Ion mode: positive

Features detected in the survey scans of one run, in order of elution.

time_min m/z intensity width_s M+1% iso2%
16.04 284.912 1.6e1 9 - -
16.04 575.424 1.1e1 4 - -
16.05 638.656 4.3e1 5 - -
16.05 140.997 4.1e1 9 - -
16.05 581.582 3.7e1 8 - -
16.05 577.555 3.2e1 8 - -
16.05 399.300 1.9e1 7 - -
16.05 684.664 1.8e1 3 - -
16.05 129.988 1.7e1 15 - -
16.05 136.022 1.7e1 8 - -
16.05 573.403 1.4e1 7 - -
16.06 553.559 3.3e1 4 - -
16.06 635.629 2.7e1 3 - -
16.06 103.957 2.5e1 8 - -
16.06 532.490 2.4e1 12 - -
16.06 704.697 1.9e1 3 - -
16.07 112.518 3.3e1 11 - -
16.07 141.000 3.2e1 3 - -
16.07 560.517 3.1e1 10 - -
16.07 678.687 2.4e1 7 - -
16.07 539.549 2.2e1 5 - -
16.07 677.690 1.8e1 6 - -
16.07 612.656 1.7e1 8 - -
16.07 683.660 1.4e1 4 - -
16.07 115.968 1.2e1 7 - -
16.07 304.985 1.0e1 4 - -
16.08 649.652 2.6e1 7 - -
16.08 623.645 2.5e1 6 - -
16.08 598.655 1.7e1 3 - -
16.08 589.412 9.1e0 4 - -
16.08 676.677 4.1e1 18 - -
16.08 539.536 2.6e1 15 - -
16.08 506.481 2.5e1 11 - -
16.08 575.537 2.1e1 4 - -
16.08 714.686 2.0e1 3 - -
16.08 533.494 1.5e1 8 - -
16.08 615.580 1.4e1 4 - -
16.08 149.027 1.3e1 3 - -
16.08 170.089 9.7e0 5 - -
16.09 536.519 4.9e1 9 - -
16.09 182.970 4.8e1 3 - -
16.09 548.526 4.5e1 5 - -
16.09 660.650 4.2e1 9 - -
16.09 686.678 3.3e1 4 - -
16.09 652.683 3.2e1 4 - -
16.09 628.576 2.9e1 5 - -
16.09 572.525 2.6e1 7 - -
16.09 158.965 2.6e1 15 - -
16.09 705.713 1.8e1 9 - -
16.09 112.088 1.2e1 5 - -
16.09 245.878 1.1e1 5 - -
16.09 101.505 1.1e1 4 - -
16.10 226.956 2.9e1 4 - -
16.10 525.527 2.2e1 14 - -
16.10 470.465 1.7e1 6 - -
16.10 492.469 1.3e1 6 - -
16.10 157.086 1.1e1 8 - -
16.11 650.666 4.9e1 5 - -
16.11 512.516 4.7e1 9 - -
16.11 630.605 4.6e1 36 - -
16.11 563.533 2.6e1 5 - -
16.11 597.622 2.1e1 9 - -
16.11 689.697 1.9e1 8 - -
16.11 511.507 1.8e1 7 - -
16.11 443.337 1.4e1 4 - -
16.11 100.015 1.3e1 6 - -
16.11 732.739 1.2e1 6 - -
16.12 146.983 3.3e1 9 - -
16.12 692.698 3.1e1 5 - -
16.12 567.565 3.0e1 4 - -
16.12 570.604 2.4e1 5 - -
16.12 718.733 1.8e1 5 - -
16.12 715.199 1.7e1 7 - -
16.13 540.554 4.4e1 4 - -
16.13 678.694 3.2e1 17 61 -
16.13 690.690 3.1e1 8 - -
16.13 110.017 2.6e1 5 - -
16.13 544.482 2.5e1 4 - -
16.13 535.509 2.4e1 8 - -
16.13 928.257 1.7e1 5 - -
16.13 549.517 1.5e1 4 - -
16.13 171.147 1.0e1 5 - -
16.13 185.117 1.0e1 3 - -
16.13 555.576 2.1e1 8 - -
16.13 528.552 1.4e1 4 - -
16.13 339.344 1.0e1 5 - -
16.14 526.533 4.2e1 16 - -
16.14 140.999 3.1e1 5 - -
16.14 575.541 2.5e1 7 - -
16.14 617.592 2.3e1 7 - -
16.14 215.122 2.2e1 6 - -
16.14 712.683 1.7e1 3 - -
16.14 527.551 1.6e1 4 - -
16.14 499.505 1.2e1 8 - -
16.14 453.791 1.2e1 4 - -
16.15 397.292 3.4e1 7 - -
16.15 652.672 3.1e1 3 - -
16.15 612.575 1.8e1 5 - -
16.15 484.494 1.8e1 2 - -
16.15 442.306 1.3e1 4 - -
